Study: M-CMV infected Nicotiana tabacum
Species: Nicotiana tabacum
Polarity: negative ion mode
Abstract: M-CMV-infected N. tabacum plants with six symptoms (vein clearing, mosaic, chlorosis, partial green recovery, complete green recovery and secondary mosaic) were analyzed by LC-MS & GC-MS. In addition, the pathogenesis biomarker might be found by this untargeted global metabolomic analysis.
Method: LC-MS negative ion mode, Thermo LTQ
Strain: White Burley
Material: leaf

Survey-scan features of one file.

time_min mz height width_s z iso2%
5.48 303.4 3.5e3 2 - -
5.48 407.4 2.1e3 4 - -
5.48 477.6 1.9e3 9 - -
5.48 732.9 1.7e3 5 - -
5.48 564.5 1.6e3 4 - -
5.48 657.6 1.5e3 5 - -
5.48 626.9 9.6e2 3 - -
5.48 423.4 4.9e3 5 1 -
5.48 394.5 4.7e3 2 - -
5.48 611.3 2.0e3 2 - -
5.48 831.0 1.9e3 4 - -
5.48 391.4 1.8e3 15 - -
5.48 784.7 1.7e3 3 - -
5.49 981.3 4.9e3 8 - -
5.49 958.4 4.6e3 10 - -
5.49 684.7 3.7e3 2 1 -
5.49 551.7 2.9e3 9 - -
5.49 701.7 2.8e3 3 - -
5.49 491.4 2.5e3 10 - -
5.49 669.7 2.5e3 4 - -
5.49 743.6 1.3e3 15 - -
5.49 441.5 1.3e3 3 - -
5.49 207.1 1.0e3 4 - -
5.49 757.8 8.6e2 4 - -
5.50 328.6 3.9e3 6 - -
5.50 369.4 3.0e3 4 - -
5.50 951.5 2.6e3 5 - -
5.50 971.6 1.8e3 13 - -
5.50 704.8 1.3e3 3 - -
5.50 312.4 1.1e3 3 - -
5.51 354.9 3.8e3 6 - -
5.51 486.5 3.3e3 1 - -
5.51 479.4 2.3e3 8 - -
5.51 923.0 2.1e3 4 - -
5.51 471.5 2.1e3 2 1 -
5.51 943.2 2.0e3 8 1 -
5.51 323.4 2.0e3 4 - -
5.51 869.7 1.7e3 5 - -
5.51 365.4 8.8e2 4 - -
5.51 770.6 8.4e2 3 - -
